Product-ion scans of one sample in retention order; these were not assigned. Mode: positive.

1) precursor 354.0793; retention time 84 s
[122.0093,35]
[124.1138,13]
[130.0486,100]
[131.0450,32]
[131.0780,14]
[155.0621,14]
[177.0347,81]
[177.1017,19]
[202.0947,13]
[208.0081,19]
[208.1117,17]
[221.1283,20]
[301.1352,29]
[352.1865,20]

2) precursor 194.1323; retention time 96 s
[93.0462,9]
[94.0645,11]
[107.0612,7]
[108.0690,9]
[109.0738,9]
[121.0764,7]
[135.0916,100]
[136.0947,9]
[147.0630,7]
[149.1103,10]
[150.0556,7]
[150.1145,7]
[177.1001,31]
[177.1356,7]

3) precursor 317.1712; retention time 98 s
[135.0912,50]
[149.1061,100]
[161.1079,37]
[173.1062,50]
[191.1180,59]
[203.1171,56]
[209.1281,76]
[217.1341,50]
[233.1274,43]
[239.1372,86]
[245.1286,38]
[281.1493,52]
[299.1591,66]
[317.1676,90]

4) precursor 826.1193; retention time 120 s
[146.0607,3]
[188.0707,42]
[189.0741,4]
[205.0967,18]
[206.0998,3]
[540.0038,3]
[622.0272,100]
[623.0300,16]
[624.0307,4]

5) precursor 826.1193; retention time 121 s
[146.0592,3]
[188.0704,40]
[189.0748,4]
[205.0972,20]
[206.1017,2]
[540.0067,2]
[622.0282,100]
[623.0323,17]
[624.0321,2]

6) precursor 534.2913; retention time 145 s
[163.0380,49]
[164.0415,6]
[203.1159,13]
[231.1124,12]
[234.1119,23]
[235.1218,7]
[249.1234,15]
[251.1400,73]
[252.1464,15]
[266.1530,8]
[267.1331,32]
[268.1384,8]
[284.1604,100]
[285.1630,14]

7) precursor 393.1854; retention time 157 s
[120.0646,22]
[136.0754,36]
[146.0619,28]
[148.0741,50]
[154.0859,31]
[191.0820,28]
[192.0762,20]
[197.0902,49]
[203.0816,22]
[272.0914,29]
[288.1318,37]
[289.1183,35]
[331.1421,40]
[393.1861,100]

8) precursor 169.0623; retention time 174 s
[94.0657,8]
[102.0904,4]
[106.0293,15]
[109.0750,4]
[111.0609,4]
[124.0936,6]
[126.0460,5]
[133.0406,5]
[134.0232,100]
[135.0221,10]
[135.8324,6]
[152.0341,88]
[153.0390,20]
[159.0904,6]

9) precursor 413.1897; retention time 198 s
[86.0629,12]
[108.0599,10]
[135.0402,13]
[150.0876,14]
[163.0400,100]
[164.0413,20]
[167.1225,12]
[234.1102,14]
[235.1189,14]
[251.1497,14]
[271.1035,11]
[291.1668,12]
[329.1482,18]
[411.1771,19]

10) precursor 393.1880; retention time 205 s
[146.0601,50]
[148.0751,50]
[174.0540,23]
[175.0845,34]
[191.0813,70]
[219.0762,17]
[243.1114,18]
[245.1292,19]
[288.1345,91]
[289.1198,85]
[313.1245,29]
[316.1300,24]
[331.1389,81]
[393.1870,100]

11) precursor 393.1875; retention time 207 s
[146.0601,34]
[148.0752,32]
[175.0874,21]
[191.0809,100]
[205.0963,20]
[245.1284,39]
[288.1334,63]
[289.1185,60]
[313.1235,20]
[318.1584,21]
[331.1404,37]
[359.1342,33]
[391.1882,30]
[393.1871,84]

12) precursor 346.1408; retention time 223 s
[111.0442,100]
[146.0702,56]
[148.0817,27]
[163.0856,23]
[174.0636,31]
[176.0829,39]
[197.0977,30]
[200.0825,29]
[215.1228,32]
[218.0904,35]
[240.1124,64]
[268.1100,29]
[286.1224,30]
[344.1677,24]

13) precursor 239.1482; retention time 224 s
[85.0733,20]
[121.0731,18]
[122.0620,20]
[124.0803,20]
[133.0771,36]
[136.0981,22]
[159.0947,19]
[161.1080,18]
[162.0903,33]
[163.0888,43]
[180.1023,100]
[190.0846,27]
[222.1194,22]
[239.1475,21]

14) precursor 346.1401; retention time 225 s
[111.0486,60]
[134.0706,53]
[160.0886,45]
[162.0912,55]
[187.0908,56]
[200.0783,60]
[219.1080,78]
[220.1032,75]
[226.0921,58]
[246.0873,100]
[286.1105,46]
[287.1441,61]
[314.1095,52]
[344.1677,50]

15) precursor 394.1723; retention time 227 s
[146.0599,69]
[148.0762,51]
[191.0818,100]
[218.0923,30]
[245.1259,31]
[288.1333,45]
[289.1193,50]
[290.1279,36]
[297.1307,32]
[331.1430,40]
[334.1370,42]
[375.1575,46]
[392.2198,40]
[394.1687,96]

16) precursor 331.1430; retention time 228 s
[145.0782,33]
[151.1243,33]
[172.0871,79]
[173.0847,32]
[200.0795,64]
[205.0950,34]
[244.0959,94]
[251.1743,54]
[257.1406,36]
[273.1328,52]
[311.1955,34]
[329.1677,33]
[329.2070,100]
[331.1405,40]

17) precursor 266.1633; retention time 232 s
[84.0804,4]
[100.0758,2]
[105.0326,3]
[112.1120,20]
[123.0442,100]
[124.0474,9]
[129.1390,4]
[137.0589,5]
[165.0543,6]
[222.1123,27]
[223.1166,4]

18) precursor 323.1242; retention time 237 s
[83.0505,36]
[94.0406,31]
[111.0436,100]
[132.0783,31]
[135.0911,37]
[147.0894,39]
[148.0784,37]
[175.0865,40]
[175.1195,33]
[177.1044,32]
[179.0812,30]
[193.0979,35]
[228.0666,32]
[303.1376,42]

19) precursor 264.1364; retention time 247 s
[133.0761,27]
[135.0917,100]
[145.0270,39]
[145.0746,20]
[159.0940,29]
[163.0384,53]
[166.0859,20]
[175.1228,25]
[187.1220,25]
[190.0950,21]
[205.1360,72]
[208.0969,27]
[220.1007,24]
[248.1800,18]

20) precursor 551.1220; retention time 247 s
[134.0569,9]
[135.0467,15]
[145.0284,17]
[162.0569,8]
[163.0391,100]
[164.0459,16]
[231.0202,8]
[273.0301,10]
[341.1425,12]
[407.2162,9]
[411.0649,17]
[430.0781,13]
[534.2333,9]
[549.2631,9]

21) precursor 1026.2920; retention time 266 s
[121.0279,87]
[147.0426,92]
[151.0446,25]
[169.0506,20]
[214.0484,20]
[258.0467,43]
[271.0599,68]
[283.0853,49]
[289.0725,34]
[293.1005,100]
[294.1105,34]
[413.1198,38]
[420.0965,21]
[579.1632,27]

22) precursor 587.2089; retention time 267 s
[147.0446,100]
[165.0500,14]
[166.0972,13]
[190.0983,18]
[192.0673,17]
[211.0681,44]
[222.1126,17]
[237.1258,15]
[249.1256,15]
[259.0917,17]
[293.1004,36]
[361.1404,17]
[554.2141,14]
[585.2595,21]

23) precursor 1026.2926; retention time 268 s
[121.0275,58]
[122.0320,10]
[147.0429,100]
[169.0494,17]
[213.0935,9]
[258.0454,28]
[271.0588,17]
[283.0796,19]
[289.0717,29]
[293.1020,67]
[294.1025,10]
[413.1219,32]
[414.1236,14]
[420.0980,12]

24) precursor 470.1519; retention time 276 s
[136.0349,20]
[147.0439,100]
[163.0405,19]
[209.0759,19]
[210.0765,22]
[217.0947,25]
[238.0739,21]
[257.0855,21]
[282.1323,20]
[293.0984,35]
[322.1215,24]
[325.1421,22]
[363.1992,22]
[397.2018,20]

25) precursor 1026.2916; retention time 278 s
[111.0455,18]
[119.0506,11]
[121.0288,31]
[147.0445,100]
[169.0491,16]
[232.0656,11]
[258.0429,14]
[271.0589,12]
[275.0918,41]
[276.0977,13]
[293.1028,88]
[413.1229,20]
[414.1219,12]
[420.0932,12]

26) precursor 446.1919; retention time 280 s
[145.0277,23]
[147.0429,21]
[163.0384,100]
[177.0587,24]
[207.1131,17]
[225.1324,17]
[234.1045,17]
[251.1125,18]
[252.1093,17]
[271.0649,33]
[299.1447,17]
[301.1995,17]
[314.1438,17]
[444.2138,22]

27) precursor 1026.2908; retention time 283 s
[111.0443,25]
[121.0282,32]
[147.0431,100]
[258.0432,40]
[265.0686,30]
[271.0590,37]
[272.0651,20]
[275.0921,48]
[276.0907,18]
[293.1008,66]
[294.1054,30]
[413.1191,42]
[420.0896,18]
[433.1133,23]

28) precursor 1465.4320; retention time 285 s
[271.0602,34]
[541.1127,100]
[542.1161,34]
[703.1661,69]
[704.1632,36]
[849.2197,20]
[865.2220,28]
[1011.2780,58]
[1012.2760,27]
[1157.3118,28]
[1173.3342,41]
[1174.3345,24]
[1303.3776,18]
[1465.4308,86]

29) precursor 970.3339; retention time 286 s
[147.0437,17]
[228.1011,5]
[293.1010,25]
[294.1047,5]
[336.1226,14]
[354.1326,100]
[355.1365,27]
[356.1399,5]
[498.1708,5]
[516.1857,33]
[517.1888,11]
[808.2784,8]
[809.2840,5]
[970.3340,17]

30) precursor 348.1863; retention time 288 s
[112.1118,7]
[123.0441,100]
[124.0476,7]
[129.1379,4]
[137.0607,5]
[165.0549,18]
[166.0588,2]
[221.1264,2]
[222.1124,85]
[223.1161,12]
[224.1181,3]
[293.1850,31]
[294.1875,4]

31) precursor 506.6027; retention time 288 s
[120.0796,43]
[129.1019,27]
[130.0512,40]
[147.0425,100]
[147.0768,26]
[148.0480,26]
[151.0994,31]
[170.0852,27]
[211.1503,30]
[222.1133,40]
[234.1047,29]
[240.1260,27]
[271.0606,51]
[504.2317,31]

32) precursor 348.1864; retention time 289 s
[105.0313,7]
[110.0637,4]
[112.1120,5]
[123.0441,100]
[124.0472,9]
[129.1376,8]
[137.0593,9]
[164.0657,4]
[165.0536,16]
[222.1125,95]
[223.1147,12]
[263.1162,5]
[293.1863,23]
[312.1348,4]

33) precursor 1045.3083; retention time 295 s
[147.0435,7]
[271.0598,100]
[272.0638,15]
[273.0657,5]
[293.0997,8]
[433.1125,28]
[434.1161,5]
[595.1678,6]
[725.2068,28]
[726.2109,15]
[727.2119,4]
[887.2595,37]
[888.2624,17]
[889.2549,6]

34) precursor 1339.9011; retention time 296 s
[271.0607,100]
[272.0648,19]
[273.0662,2]
[433.1135,30]
[434.1145,10]
[725.2073,48]
[726.2102,20]
[727.2109,6]
[887.2601,62]
[888.2645,30]
[889.2674,12]
[890.2677,3]

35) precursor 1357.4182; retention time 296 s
[271.0605,100]
[272.0636,22]
[289.0726,5]
[293.1028,4]
[433.1136,28]
[434.1137,8]
[725.2070,44]
[726.2112,19]
[727.2123,5]
[887.2606,79]
[888.2631,38]
[889.2669,14]
[890.2725,3]
[927.2505,3]

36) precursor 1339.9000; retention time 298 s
[147.0451,5]
[271.0606,100]
[272.0641,20]
[273.0667,2]
[293.1022,8]
[433.1135,31]
[434.1150,9]
[435.1176,3]
[725.2065,36]
[726.2094,17]
[727.2122,5]
[887.2605,57]
[888.2638,28]
[889.2651,10]

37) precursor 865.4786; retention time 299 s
[129.1007,31]
[147.0786,21]
[185.1621,21]
[213.1496,12]
[213.1544,12]
[244.1288,13]
[271.0591,23]
[283.0655,12]
[293.0984,15]
[433.1179,13]
[456.2785,14]
[570.3222,12]
[737.4218,12]
[865.4764,100]

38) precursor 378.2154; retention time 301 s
[120.0799,50]
[138.1266,36]
[160.0747,25]
[175.0928,30]
[188.0711,27]
[210.1070,31]
[245.1659,26]
[273.1621,43]
[277.1197,32]
[296.1378,25]
[318.1846,31]
[319.1632,100]
[320.1696,43]
[378.2146,70]

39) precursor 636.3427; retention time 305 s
[129.1025,42]
[130.0447,19]
[147.0443,39]
[147.0762,21]
[150.0910,17]
[163.0396,77]
[201.1233,22]
[219.1472,32]
[222.1119,100]
[223.1163,19]
[293.1844,78]
[457.2804,83]
[571.3270,18]
[619.3062,30]

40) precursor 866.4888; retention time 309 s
[85.0294,6]
[136.0746,5]
[147.0404,7]
[256.0660,5]
[271.0587,25]
[272.0688,6]
[433.1154,8]
[625.6332,5]
[725.1913,8]
[741.2902,7]
[819.8846,7]
[863.3350,8]
[864.3512,5]
[866.4897,100]

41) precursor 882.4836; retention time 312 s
[147.0439,13]
[183.1478,4]
[271.0603,100]
[272.0592,5]
[281.1320,4]
[293.1029,11]
[433.1112,11]
[454.1654,4]
[511.2416,5]
[675.8018,5]
[725.2029,21]
[726.2027,6]
[880.4011,4]
[882.4859,47]

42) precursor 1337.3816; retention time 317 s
[147.0429,100]
[271.0606,81]
[272.0630,24]
[275.0949,17]
[293.1020,88]
[294.1063,17]
[433.1108,23]
[434.1172,13]
[513.1100,21]
[541.1104,30]
[559.1235,19]
[725.2098,16]
[887.2552,24]
[888.2877,14]

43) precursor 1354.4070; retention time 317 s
[147.0440,75]
[169.0521,23]
[271.0611,100]
[293.1013,94]
[294.1052,55]
[433.1078,35]
[472.1772,25]
[541.1179,36]
[559.1173,32]
[595.1628,21]
[722.1749,21]
[725.2062,31]
[887.2595,36]
[888.2612,22]

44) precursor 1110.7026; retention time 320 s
[110.0712,74]
[159.0908,54]
[175.1055,43]
[271.0592,70]
[377.1553,90]
[448.1942,36]
[563.2216,100]
[1089.4431,53]
[1096.7084,44]
[1097.1764,41]
[1097.4469,56]
[1102.2130,35]
[1106.4321,40]
[1110.7146,65]

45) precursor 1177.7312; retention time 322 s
[147.0424,57]
[271.0569,100]
[272.0571,33]
[293.1010,43]
[377.1556,32]
[433.1151,43]
[563.2195,43]
[725.2004,41]
[726.2092,25]
[887.2657,53]
[1051.4506,27]
[1069.6963,30]
[1069.9312,51]
[1070.2025,41]

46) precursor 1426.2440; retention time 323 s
[147.0407,19]
[271.0598,49]
[293.1010,16]
[349.1558,21]
[377.1549,31]
[433.1112,23]
[448.1877,16]
[563.2180,47]
[564.2118,20]
[887.2457,27]
[888.2383,18]
[889.2976,19]
[1416.6625,16]
[1426.2480,100]

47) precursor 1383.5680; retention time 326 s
[130.0703,15]
[221.1031,40]
[249.0988,76]
[261.1274,12]
[271.0590,28]
[320.1344,35]
[433.1120,18]
[435.1616,100]
[436.1612,31]
[532.2168,13]
[887.2642,18]
[1377.9034,16]
[1378.2275,13]
[1383.5679,95]

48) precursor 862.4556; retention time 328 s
[98.0627,17]
[120.0799,25]
[147.0440,21]
[159.0904,27]
[221.1010,21]
[249.0978,26]
[271.0583,40]
[293.1014,17]
[301.0717,16]
[320.1336,16]
[407.1150,21]
[563.2259,19]
[860.4202,22]
[862.4577,100]

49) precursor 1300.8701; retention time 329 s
[141.0644,17]
[147.0454,22]
[159.0800,22]
[183.1490,25]
[187.0727,18]
[271.0611,37]
[284.1218,20]
[726.2170,15]
[887.2697,21]
[1238.1409,16]
[1238.5096,17]
[1238.8529,20]
[1295.5319,23]
[1300.8767,100]

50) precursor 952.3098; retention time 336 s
[111.0433,12]
[147.0432,92]
[148.0478,12]
[213.0917,9]
[213.1591,7]
[231.1013,7]
[257.0831,8]
[269.0432,10]
[275.0924,8]
[287.0558,18]
[293.1020,100]
[294.1041,21]
[787.3930,8]
[843.4108,8]

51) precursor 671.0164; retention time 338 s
[129.1038,19]
[136.0723,17]
[147.0422,17]
[193.0983,17]
[195.1125,14]
[213.1543,13]
[221.0943,14]
[235.0997,15]
[255.1687,15]
[263.1385,100]
[264.1393,22]
[271.0581,16]
[284.0834,15]
[383.2025,14]

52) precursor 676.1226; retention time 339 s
[86.0947,29]
[136.0746,25]
[147.0431,20]
[185.1633,61]
[199.1060,41]
[213.1585,43]
[227.1023,63]
[244.0973,21]
[261.2167,20]
[279.0991,17]
[279.2325,100]
[280.2360,22]
[297.2425,21]
[326.1635,31]

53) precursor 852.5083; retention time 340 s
[297.1831,2]
[315.1937,2]
[850.4936,100]
[852.5048,32]

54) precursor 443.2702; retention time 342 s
[85.0286,3]
[129.0542,3]
[398.3423,100]
[399.3449,27]
[400.3472,4]

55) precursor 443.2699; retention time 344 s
[85.0278,5]
[127.0373,2]
[129.0557,5]
[147.0647,2]
[398.3418,100]
[399.3450,30]
[400.3519,6]

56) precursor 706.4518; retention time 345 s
[120.0798,1]
[560.3917,1]
[647.1666,1]
[704.4366,11]
[706.4526,100]

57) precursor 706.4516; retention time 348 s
[105.1060,4]
[120.0799,4]
[129.1174,5]
[209.0884,5]
[217.1326,5]
[222.1258,4]
[245.1246,5]
[255.0809,4]
[271.0606,5]
[362.2075,4]
[622.0289,13]
[704.3470,5]
[704.4355,76]
[706.4495,100]

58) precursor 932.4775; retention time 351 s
[114.0989,16]
[132.0906,13]
[159.0956,11]
[201.1154,14]
[213.1640,16]
[271.0594,14]
[272.0646,12]
[317.0644,12]
[616.7375,13]
[702.3674,12]
[877.4077,13]
[881.6334,14]
[929.3654,15]
[932.4774,100]

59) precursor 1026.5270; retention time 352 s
[132.0791,7]
[271.0600,8]
[272.0612,7]
[605.3641,7]
[705.7915,7]
[718.7820,9]
[768.3620,7]
[887.2611,7]
[924.0068,7]
[982.4672,7]
[996.0630,7]
[1022.8291,8]
[1024.5093,16]
[1026.5258,100]

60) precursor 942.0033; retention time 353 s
[129.1055,51]
[201.1218,22]
[218.1484,23]
[242.1851,17]
[272.0670,24]
[331.2337,24]
[332.2389,18]
[390.2567,18]
[430.1819,18]
[894.5081,23]
[896.5049,20]
[938.5056,100]
[939.5118,91]
[941.9991,55]

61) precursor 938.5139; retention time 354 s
[84.0914,2]
[129.1059,3]
[173.1264,3]
[189.0782,3]
[218.1492,3]
[282.1854,2]
[380.3324,2]
[894.5266,7]
[895.5211,5]
[896.5275,4]
[935.5455,4]
[936.3511,3]
[936.7906,2]
[938.5108,100]

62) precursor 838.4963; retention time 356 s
[85.0422,6]
[129.0982,5]
[130.0859,5]
[145.0542,8]
[147.0463,5]
[159.0907,4]
[163.0594,5]
[236.1224,5]
[327.1974,4]
[387.1834,5]
[605.8442,4]
[725.5097,5]
[737.3670,4]
[838.4917,100]

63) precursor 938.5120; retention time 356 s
[129.1027,11]
[138.0548,10]
[145.0502,10]
[163.0581,11]
[198.1006,9]
[218.1460,10]
[255.2081,11]
[256.2086,9]
[271.0616,14]
[365.3216,9]
[383.3319,11]
[894.5233,11]
[895.5176,13]
[938.5114,100]

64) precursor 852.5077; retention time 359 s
[129.0998,7]
[164.0492,5]
[203.0461,5]
[251.1164,5]
[271.0560,7]
[294.6754,5]
[367.2545,5]
[447.9336,5]
[580.2190,5]
[611.2542,5]
[834.4094,6]
[850.4939,61]
[850.8056,6]
[852.5093,100]

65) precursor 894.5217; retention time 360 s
[85.0312,13]
[129.1343,10]
[218.1509,12]
[242.1828,11]
[245.1281,18]
[271.0613,14]
[272.0587,11]
[296.1620,11]
[373.1612,11]
[419.2170,11]
[425.2187,11]
[885.9549,11]
[892.5194,12]
[894.5226,100]

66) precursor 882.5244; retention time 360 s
[116.0700,24]
[121.0493,12]
[121.0887,11]
[147.0563,11]
[187.0761,14]
[211.1476,13]
[253.1876,13]
[271.0603,100]
[454.3274,14]
[568.2621,13]
[636.9686,12]
[725.2070,23]
[880.4886,13]
[882.5142,99]

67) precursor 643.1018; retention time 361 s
[120.0796,43]
[129.1013,100]
[136.0758,52]
[193.0959,42]
[217.1347,72]
[218.1470,31]
[219.1496,44]
[237.1345,25]
[245.1270,67]
[247.1451,42]
[344.1980,55]
[411.2462,30]
[411.7468,29]
[478.3016,27]

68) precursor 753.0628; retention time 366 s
[120.0821,69]
[129.1010,42]
[166.0842,100]
[193.0973,33]
[217.1344,68]
[219.1503,37]
[230.0782,25]
[245.1294,84]
[265.1540,73]
[344.2000,31]
[509.2750,31]
[686.3976,39]
[744.3783,43]
[744.8865,47]

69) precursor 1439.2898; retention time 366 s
[245.1263,37]
[360.1915,38]
[655.2538,36]
[1188.6908,39]
[1343.5638,48]
[1400.9440,48]
[1401.2610,61]
[1401.9095,45]
[1402.0161,46]
[1402.3413,39]
[1418.3488,36]
[1434.6206,39]
[1434.9841,42]
[1439.2853,100]

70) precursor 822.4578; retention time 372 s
[120.0800,51]
[165.1038,40]
[185.1626,47]
[229.1193,99]
[230.1152,54]
[258.1060,44]
[276.1351,100]
[326.1719,40]
[357.1733,77]
[358.1685,41]
[375.1880,67]
[405.1730,40]
[455.2580,43]
[470.2954,45]

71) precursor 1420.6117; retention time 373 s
[86.0979,17]
[116.0703,20]
[187.1442,25]
[217.1298,35]
[245.1260,19]
[271.0563,18]
[949.7069,19]
[1226.2406,18]
[1249.3677,21]
[1300.6908,18]
[1362.6672,17]
[1372.9602,18]
[1382.0249,19]
[1420.6213,100]

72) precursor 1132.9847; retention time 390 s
[116.0726,100]
[136.0755,23]
[175.1301,16]
[190.0767,19]
[229.1597,22]
[230.1620,17]
[990.8802,16]
[1012.6863,17]
[1042.3420,20]
[1044.7123,17]
[1052.2386,16]
[1087.8021,15]
[1100.2188,16]
[1132.9769,18]

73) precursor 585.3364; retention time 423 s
[86.1016,11]
[123.1162,28]
[136.0712,10]
[143.0685,12]
[145.0547,9]
[156.9484,11]
[159.0632,12]
[202.1108,31]
[216.1227,100]
[217.1251,17]
[242.1498,9]
[324.2150,24]
[371.2165,34]
[585.3356,17]

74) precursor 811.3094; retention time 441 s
[116.0691,7]
[120.0790,7]
[132.0851,6]
[134.0057,6]
[159.0806,7]
[172.1147,6]
[174.0950,7]
[175.1101,7]
[306.9829,7]
[409.1644,19]
[410.1702,7]
[425.1372,100]
[426.1349,20]
[427.1404,9]

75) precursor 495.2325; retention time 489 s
[86.1016,11]
[104.1075,17]
[136.9216,8]
[175.0854,8]
[184.0706,16]
[187.1467,10]
[207.0205,8]
[225.1378,9]
[280.7674,8]
[320.7874,8]
[395.0870,8]
[409.1656,8]
[476.3246,9]
[495.2331,100]

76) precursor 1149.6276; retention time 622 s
[162.0766,13]
[261.0363,15]
[262.0414,4]
[437.0636,5]
[534.4856,6]
[552.4980,100]
[553.5035,56]
[554.5040,13]
[555.5037,6]
[598.1368,19]
[599.1487,5]
[812.5280,4]
[988.5551,5]
[1149.6299,20]

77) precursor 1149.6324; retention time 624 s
[162.0768,16]
[261.0367,14]
[280.2618,3]
[298.2747,4]
[437.0654,3]
[534.4865,3]
[535.4930,2]
[552.4976,100]
[552.6232,3]
[553.5015,42]
[554.5072,7]
[598.1374,17]
[599.1346,4]
[1149.6333,12]

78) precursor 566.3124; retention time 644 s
[108.0445,8]
[119.0831,9]
[126.0531,9]
[144.0645,16]
[162.0747,30]
[245.2269,12]
[261.0343,27]
[262.0416,9]
[262.2525,100]
[263.2560,28]
[498.4709,12]
[516.4792,34]
[517.4769,21]
[534.4850,12]

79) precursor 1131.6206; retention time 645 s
[162.0757,26]
[261.0358,38]
[262.2527,42]
[516.4758,51]
[517.4808,19]
[534.4871,100]
[535.4907,45]
[536.4929,8]
[598.1369,33]
[599.1392,9]
[776.5057,7]
[952.5383,13]
[953.5385,10]
[1131.6218,25]

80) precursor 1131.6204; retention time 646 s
[162.0761,22]
[261.0375,22]
[262.2527,41]
[263.2574,11]
[516.4752,55]
[517.4797,27]
[534.4871,100]
[535.4898,36]
[536.4904,8]
[598.1406,27]
[599.1402,8]
[952.5370,11]
[953.5424,9]
[1131.6193,19]

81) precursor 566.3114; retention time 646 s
[109.0276,12]
[126.0535,8]
[127.0390,9]
[144.0644,12]
[162.0765,31]
[245.2255,13]
[261.0365,22]
[262.0403,10]
[262.2532,100]
[263.2566,16]
[296.2645,8]
[516.4751,41]
[517.4814,12]
[534.4828,9]

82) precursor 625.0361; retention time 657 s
[289.9409,3]
[351.9591,3]
[393.9741,6]
[413.9746,3]
[415.9701,4]
[455.9848,5]
[475.9906,4]
[477.9875,10]
[478.9874,3]
[540.0060,19]
[541.0121,5]
[558.0185,5]
[622.0284,100]
[623.0308,47]

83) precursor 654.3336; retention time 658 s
[198.9698,6]
[337.0245,17]
[338.0190,8]
[393.0843,33]
[469.1164,13]
[525.1794,19]
[526.1863,10]
[581.2438,91]
[582.2439,45]
[582.7242,6]
[583.2519,9]
[637.3024,100]
[638.3085,27]
[639.3088,6]

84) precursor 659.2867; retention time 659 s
[337.0256,1]
[338.0219,1]
[391.1642,2]
[394.0909,1]
[527.1790,2]
[528.1985,1]
[581.2415,2]
[582.2481,3]
[583.2473,4]
[584.2480,2]
[637.3052,3]
[638.3096,2]
[639.3110,3]
[659.2878,100]

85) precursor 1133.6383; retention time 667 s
[162.0752,38]
[261.0372,30]
[262.0369,13]
[262.0659,13]
[264.2668,31]
[265.2722,15]
[518.4934,57]
[519.4905,31]
[536.5031,100]
[537.5092,64]
[598.1336,43]
[599.1463,28]
[778.5075,21]
[1133.6335,25]

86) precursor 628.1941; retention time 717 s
[149.0430,18]
[223.0640,59]
[225.0411,34]
[266.9990,20]
[281.0519,26]
[285.0077,43]
[299.0609,36]
[341.0204,21]
[355.0711,100]
[356.0702,48]
[357.0669,37]
[359.0301,19]
[371.1017,22]
[372.1024,16]

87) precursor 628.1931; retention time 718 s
[149.0448,24]
[223.0632,60]
[224.0656,19]
[225.0423,36]
[267.0044,31]
[281.0498,49]
[285.0108,62]
[286.0112,21]
[299.0631,37]
[341.0117,27]
[355.0698,100]
[356.0717,43]
[359.0247,21]
[371.1056,19]

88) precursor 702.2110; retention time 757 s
[223.0638,46]
[281.0497,21]
[285.0161,39]
[297.0782,17]
[299.0619,31]
[341.0184,24]
[355.0694,100]
[356.0701,35]
[357.0657,37]
[359.0267,40]
[360.0296,21]
[371.1006,28]
[372.1013,18]
[429.0879,19]

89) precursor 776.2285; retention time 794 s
[149.0435,21]
[223.0625,44]
[281.0476,59]
[285.0106,34]
[297.0833,29]
[299.0637,33]
[341.0170,23]
[355.0690,100]
[356.0700,34]
[357.0606,25]
[359.0272,46]
[360.0345,23]
[371.0981,31]
[429.0944,64]

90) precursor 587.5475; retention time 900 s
[132.9833,12]
[134.9995,11]
[137.0705,9]
[174.0136,13]
[175.0380,10]
[191.0456,11]
[199.9919,13]
[202.9978,13]
[292.9472,9]
[293.0459,11]
[302.8268,9]
[322.9955,12]
[365.0999,11]
[587.5510,100]

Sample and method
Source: Solanum tuberosum
MS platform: maXis Impact
Preparation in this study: Potato samples processed by six cooking methods, extracted, 5 ul injected on C18 reversed-phase UHPLC, Bruker maXis Impact, positive-mode LC-MS/MS.
Method: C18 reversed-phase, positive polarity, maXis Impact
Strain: All Red
Flesh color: Red
Material: potato tuber
Treatment: Fries
Study: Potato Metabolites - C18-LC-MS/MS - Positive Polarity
